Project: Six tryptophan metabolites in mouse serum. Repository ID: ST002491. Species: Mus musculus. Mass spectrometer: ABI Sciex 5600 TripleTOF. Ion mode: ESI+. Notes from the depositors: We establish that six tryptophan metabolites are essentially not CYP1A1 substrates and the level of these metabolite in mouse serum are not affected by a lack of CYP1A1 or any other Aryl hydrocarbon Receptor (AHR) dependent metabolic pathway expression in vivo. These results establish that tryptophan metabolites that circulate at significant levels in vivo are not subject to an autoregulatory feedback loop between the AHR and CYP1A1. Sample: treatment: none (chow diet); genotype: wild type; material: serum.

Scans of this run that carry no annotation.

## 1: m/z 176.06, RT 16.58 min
- peak 160.1079 / 1000

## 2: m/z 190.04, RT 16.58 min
- peak 103.9526 / 1000

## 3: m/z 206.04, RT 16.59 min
- peak 57.9326 / 749
- peak 67.0531 / 778
- peak 72.9565 / 93
- peak 86.9369 / 407
- peak 88.9522 / 309
- peak 91.0527 / 208
- peak 117.9554 / 356
- peak 122.9771 / 485
- peak 124.0824 / 365
- peak 139.0015 / 129
- peak 146.9633 / 530
- peak 148.9737 / 1000
- peak 156.9754 / 137

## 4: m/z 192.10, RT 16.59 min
- peak 192.1030 / 1000

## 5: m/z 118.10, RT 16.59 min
- peak 58.0649 / 1000
- peak 59.0750 / 295
- peak 59.9300 / 193
- peak 61.9262 / 253
- peak 71.9311 / 32
- peak 72.0844 / 32
- peak 72.9375 / 97
- peak 76.9323 / 314

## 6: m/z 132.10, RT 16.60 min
- peak 61.9308 / 152
- peak 62.9297 / 1000
- peak 86.0959 / 67
- peak 90.9086 / 92
- peak 103.9495 / 224

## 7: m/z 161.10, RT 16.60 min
- peak 77.0391 / 49
- peak 105.0324 / 57
- peak 105.0686 / 57
- peak 114.9531 / 60
- peak 133.0610 / 64
- peak 133.0704 / 193
- peak 133.0980 / 257
- peak 146.0739 / 67
- peak 146.0867 / 135
- peak 161.0978 / 1000

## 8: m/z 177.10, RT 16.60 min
- peak 57.9344 / 69
- peak 59.9318 / 235
- peak 65.0363 / 250
- peak 72.9366 / 363
- peak 93.0380 / 234
- peak 94.8974 / 836
- peak 100.9549 / 122
- peak 115.0522 / 130
- peak 117.9531 / 66
- peak 117.9615 / 198
- peak 121.0360 / 134
- peak 131.0841 / 313
- peak 135.9283 / 934
- peak 141.0711 / 72
- peak 146.9607 / 74
- peak 149.0262 / 1000
- peak 159.1137 / 230

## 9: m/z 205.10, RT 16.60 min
- peak 67.0515 / 114
- peak 91.0500 / 926
- peak 123.0776 / 1000
- peak 149.0201 / 508
- peak 149.1299 / 508
- peak 187.1478 / 285

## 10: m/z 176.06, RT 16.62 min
- peak 93.9032 / 696
- peak 104.0510 / 147
- peak 160.1071 / 1000

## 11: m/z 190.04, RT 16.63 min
- peak 81.0688 / 1000

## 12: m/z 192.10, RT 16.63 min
- peak 174.1284 / 1000

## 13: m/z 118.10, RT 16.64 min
- peak 58.0647 / 1000
- peak 59.0735 / 384
- peak 59.9294 / 203
- peak 61.9276 / 145
- peak 72.9352 / 202
- peak 76.9325 / 176
- peak 98.9623 / 34

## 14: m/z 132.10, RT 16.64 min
- peak 62.9286 / 1000
- peak 77.0348 / 83
- peak 86.0940 / 44
- peak 102.9553 / 72
- peak 103.9532 / 307

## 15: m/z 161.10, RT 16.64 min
- peak 79.0568 / 200
- peak 84.9603 / 208
- peak 91.0615 / 430
- peak 105.0665 / 154
- peak 119.0868 / 328
- peak 131.0497 / 344
- peak 133.0648 / 389
- peak 145.0810 / 542
- peak 146.0864 / 998
- peak 161.1007 / 1000

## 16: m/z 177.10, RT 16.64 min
- peak 57.9373 / 61
- peak 65.0359 / 411
- peak 72.9578 / 275
- peak 79.0543 / 48
- peak 81.0643 / 97
- peak 91.0540 / 256
- peak 94.8983 / 851
- peak 100.9550 / 108
- peak 117.9554 / 175
- peak 121.0267 / 59
- peak 121.0353 / 177
- peak 135.9272 / 1000
- peak 148.9703 / 294
- peak 149.0232 / 998
- peak 149.0298 / 196

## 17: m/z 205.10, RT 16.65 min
- peak 55.9457 / 247
- peak 67.0562 / 90
- peak 72.9355 / 704
- peak 79.0505 / 586
- peak 84.9590 / 101
- peak 91.0514 / 734
- peak 93.0659 / 318
- peak 98.9524 / 219
- peak 115.9572 / 118
- peak 123.0791 / 1000
- peak 135.1083 / 383
- peak 146.9715 / 473

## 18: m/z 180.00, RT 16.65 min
- peak 82.0734 / 1000

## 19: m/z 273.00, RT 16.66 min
- peak 147.1216 / 117
- peak 164.8788 / 370
- peak 168.8692 / 1000
- peak 228.1935 / 436

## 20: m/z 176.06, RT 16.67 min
- peak 57.9331 / 1000
- peak 92.9053 / 633

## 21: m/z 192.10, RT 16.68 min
- peak 73.0265 / 206
- peak 81.0675 / 649
- peak 148.9827 / 587
- peak 192.1002 / 1000

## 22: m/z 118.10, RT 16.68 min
- peak 57.9344 / 81
- peak 58.0645 / 1000
- peak 59.0721 / 276
- peak 59.9288 / 166
- peak 61.9276 / 52
- peak 72.9360 / 155
- peak 76.9310 / 184
- peak 89.9395 / 31

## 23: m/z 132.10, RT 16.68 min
- peak 62.9276 / 1000
- peak 90.9006 / 148
- peak 103.9562 / 415

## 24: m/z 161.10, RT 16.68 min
- peak 57.9326 / 180
- peak 77.0366 / 519
- peak 79.0568 / 105
- peak 91.0527 / 688
- peak 122.9694 / 524
- peak 133.0630 / 627
- peak 133.1051 / 955
- peak 145.0777 / 142
- peak 146.0865 / 1000

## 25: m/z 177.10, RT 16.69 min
- peak 55.0529 / 251
- peak 57.9337 / 215
- peak 65.0385 / 227
- peak 72.9569 / 289
- peak 91.0524 / 269
- peak 93.0359 / 326
- peak 94.8981 / 1000
- peak 115.0579 / 91
- peak 135.9229 / 871
- peak 135.9336 / 131
- peak 144.0624 / 271
- peak 148.9684 / 275
- peak 149.0210 / 620

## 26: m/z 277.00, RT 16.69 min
- peak 235.1647 / 1000

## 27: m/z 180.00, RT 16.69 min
- peak 180.1007 / 1000

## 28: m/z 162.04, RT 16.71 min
- peak 58.9411 / 151
- peak 70.0665 / 193
- peak 73.0286 / 1000
- peak 115.9635 / 35
- peak 116.0658 / 391
- peak 116.0759 / 248
- peak 146.0930 / 40
- peak 147.0928 / 120

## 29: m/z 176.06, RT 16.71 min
- peak 115.0502 / 132
- peak 134.9293 / 1000

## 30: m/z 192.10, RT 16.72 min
- peak 91.0529 / 1000
- peak 136.9904 / 613
- peak 150.9786 / 644

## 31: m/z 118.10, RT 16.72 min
- peak 58.0651 / 1000
- peak 59.0735 / 272
- peak 59.9295 / 157
- peak 61.9262 / 200
- peak 61.9321 / 65
- peak 71.9313 / 70
- peak 72.9354 / 123
- peak 76.9284 / 131
- peak 99.9486 / 50

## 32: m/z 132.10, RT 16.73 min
- peak 61.9287 / 31
- peak 62.9285 / 1000
- peak 90.9041 / 109
- peak 102.9495 / 77
- peak 103.9551 / 304

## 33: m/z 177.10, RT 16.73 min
- peak 57.9370 / 76
- peak 91.0502 / 335
- peak 94.8995 / 562
- peak 100.9530 / 50
- peak 100.9672 / 151
- peak 135.9249 / 1000
- peak 146.9559 / 61
- peak 148.9704 / 184
- peak 149.0166 / 376
- peak 149.0259 / 833
- peak 159.1178 / 380
- peak 177.0982 / 67

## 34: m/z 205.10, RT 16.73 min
- peak 57.9354 / 46
- peak 67.0534 / 197
- peak 72.9390 / 309
- peak 79.0534 / 80
- peak 91.0536 / 57
- peak 93.0709 / 465
- peak 95.0766 / 117
- peak 123.0788 / 367
- peak 145.9659 / 655
- peak 146.9761 / 657
- peak 149.0190 / 1000
- peak 176.9978 / 160

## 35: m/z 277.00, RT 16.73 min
- peak 200.2015 / 1000

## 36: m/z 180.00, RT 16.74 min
- peak 108.0787 / 1000

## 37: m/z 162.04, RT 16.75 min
- peak 57.9352 / 65
- peak 70.0618 / 170
- peak 73.0276 / 1000
- peak 116.0704 / 684
- peak 127.9749 / 129
- peak 144.0668 / 68
- peak 146.1020 / 69

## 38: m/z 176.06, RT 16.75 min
- peak 93.8986 / 1000
- peak 146.0952 / 998

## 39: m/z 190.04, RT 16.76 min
- peak 62.9269 / 1000

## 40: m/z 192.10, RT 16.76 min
- peak 192.0990 / 1000

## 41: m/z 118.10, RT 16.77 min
- peak 56.0512 / 38
- peak 58.0647 / 1000
- peak 59.0742 / 420
- peak 59.9291 / 158
- peak 61.9271 / 87
- peak 61.9316 / 72
- peak 71.9261 / 43
- peak 72.0814 / 43
- peak 72.9360 / 128
- peak 76.9332 / 155

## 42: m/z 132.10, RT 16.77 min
- peak 61.9265 / 81
- peak 62.9283 / 1000
- peak 90.9038 / 137
- peak 90.9395 / 78
- peak 103.9555 / 296

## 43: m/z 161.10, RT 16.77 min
- peak 91.0535 / 463
- peak 103.0541 / 369
- peak 105.0692 / 249
- peak 133.0612 / 489
- peak 161.0992 / 1000

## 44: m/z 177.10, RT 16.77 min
- peak 65.0376 / 250
- peak 94.9005 / 577
- peak 100.9548 / 95
- peak 115.0544 / 152
- peak 121.0290 / 156
- peak 131.0883 / 217
- peak 135.9258 / 671
- peak 149.0226 / 1000

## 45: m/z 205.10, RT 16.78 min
- peak 79.0529 / 259
- peak 93.0685 / 281
- peak 123.0757 / 646
- peak 129.0704 / 992
- peak 131.0844 / 1000

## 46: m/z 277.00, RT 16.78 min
- peak 235.1722 / 1000

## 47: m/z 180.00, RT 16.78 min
- peak 180.1124 / 1000

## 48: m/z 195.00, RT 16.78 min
- peak 51.0217 / 53
- peak 67.0595 / 72
- peak 77.0363 / 179
- peak 77.0452 / 39
- peak 93.0373 / 114
- peak 95.0508 / 592
- peak 119.0787 / 48
- peak 121.0287 / 458
- peak 121.0662 / 49
- peak 123.0773 / 82
- peak 149.0588 / 276
- peak 152.0877 / 36
- peak 163.0760 / 169
- peak 167.0700 / 1000

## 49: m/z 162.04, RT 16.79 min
- peak 70.0629 / 147
- peak 73.0286 / 1000
- peak 98.9624 / 50
- peak 116.0688 / 219
- peak 130.0627 / 57
- peak 146.0941 / 91
- peak 147.0986 / 122

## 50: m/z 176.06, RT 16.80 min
- peak 93.8982 / 763
- peak 146.0911 / 317
- peak 161.1197 / 1000

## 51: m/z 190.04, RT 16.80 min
- peak 190.1653 / 1000

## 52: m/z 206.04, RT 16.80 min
- peak 73.0302 / 1000
- peak 98.9722 / 388
- peak 116.9505 / 633
- peak 121.0952 / 429
- peak 122.9781 / 649
- peak 123.1174 / 649
- peak 146.9600 / 473
- peak 153.0198 / 724
- peak 165.0213 / 501
- peak 179.0362 / 261

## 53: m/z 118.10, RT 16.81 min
- peak 58.0650 / 1000
- peak 59.0734 / 407
- peak 59.9291 / 163
- peak 61.9281 / 91
- peak 72.9364 / 73
- peak 76.9331 / 226
- peak 89.9363 / 54
- peak 100.9558 / 57

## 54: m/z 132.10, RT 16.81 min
- peak 61.9263 / 123
- peak 62.9292 / 1000
- peak 90.8973 / 74
- peak 102.9511 / 132
- peak 103.9518 / 80
- peak 103.9577 / 199

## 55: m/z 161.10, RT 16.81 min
- peak 67.0476 / 284
- peak 84.9565 / 240
- peak 91.0542 / 496
- peak 118.0468 / 188
- peak 133.0616 / 1000
- peak 146.0859 / 629

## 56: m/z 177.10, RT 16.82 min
- peak 59.9286 / 97
- peak 65.0413 / 50
- peak 94.9004 / 773
- peak 100.9536 / 63
- peak 107.0874 / 129
- peak 121.0334 / 172
- peak 129.0673 / 107
- peak 135.9244 / 1000
- peak 149.0186 / 401

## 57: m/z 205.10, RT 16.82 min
- peak 95.0868 / 240
- peak 103.0550 / 333
- peak 123.0815 / 1000
- peak 149.0251 / 400

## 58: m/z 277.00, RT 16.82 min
- peak 91.0568 / 1000
- peak 149.1283 / 640

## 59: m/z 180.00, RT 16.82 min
- peak 180.0971 / 1000

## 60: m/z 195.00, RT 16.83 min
- peak 51.0221 / 56
- peak 65.0370 / 63
- peak 77.0378 / 448
- peak 79.0588 / 69
- peak 89.0589 / 92
- peak 93.0330 / 94
- peak 95.0479 / 1000
- peak 95.0861 / 38
- peak 107.0793 / 60
- peak 121.0272 / 566
- peak 123.0795 / 86
- peak 133.0986 / 45
- peak 149.0564 / 238
- peak 163.0744 / 224
- peak 167.0691 / 860

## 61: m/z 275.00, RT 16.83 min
- peak 275.1104 / 330
- peak 275.1256 / 659
- peak 275.1576 / 1000
- peak 275.1690 / 330
- peak 275.2181 / 110
- peak 275.2395 / 440
- peak 275.2637 / 549
- peak 275.2806 / 440

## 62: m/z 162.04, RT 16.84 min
- peak 70.0639 / 74
- peak 72.0467 / 56
- peak 73.0278 / 1000
- peak 92.0556 / 63
- peak 116.0695 / 286
- peak 133.0603 / 76
- peak 134.0587 / 153
- peak 146.0897 / 106
- peak 147.0874 / 80

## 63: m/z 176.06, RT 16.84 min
- peak 161.1196 / 1000

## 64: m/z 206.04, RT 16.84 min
- peak 73.0313 / 525
- peak 118.9541 / 223
- peak 149.0808 / 1000

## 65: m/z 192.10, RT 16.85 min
- peak 150.9688 / 250
- peak 150.9792 / 1000

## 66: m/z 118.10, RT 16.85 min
- peak 58.0658 / 1000
- peak 59.0728 / 344
- peak 59.9293 / 165
- peak 61.9279 / 98
- peak 71.9306 / 81
- peak 72.9355 / 65
- peak 76.9312 / 144
- peak 89.9355 / 36

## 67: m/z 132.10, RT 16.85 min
- peak 62.9287 / 1000
- peak 71.9330 / 63
- peak 72.9379 / 84
- peak 90.9007 / 153
- peak 103.9561 / 379

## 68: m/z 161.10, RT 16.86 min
- peak 57.9294 / 69
- peak 91.0527 / 86
- peak 105.0694 / 185
- peak 115.0546 / 145
- peak 133.0649 / 597
- peak 133.1002 / 208
- peak 146.0828 / 245
- peak 161.1033 / 1000

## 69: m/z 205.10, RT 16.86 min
- peak 77.0416 / 150
- peak 79.0511 / 102
- peak 93.0659 / 165
- peak 123.0813 / 443
- peak 149.0203 / 1000

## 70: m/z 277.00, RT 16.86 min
- peak 171.1378 / 281
- peak 241.1909 / 1000

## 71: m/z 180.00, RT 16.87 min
- peak 137.0579 / 1000

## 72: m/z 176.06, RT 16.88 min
- peak 130.0587 / 1000
- peak 134.9385 / 340

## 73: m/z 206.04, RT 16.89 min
- peak 73.0261 / 1000

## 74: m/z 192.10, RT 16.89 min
- peak 119.0464 / 666
- peak 150.9723 / 1000
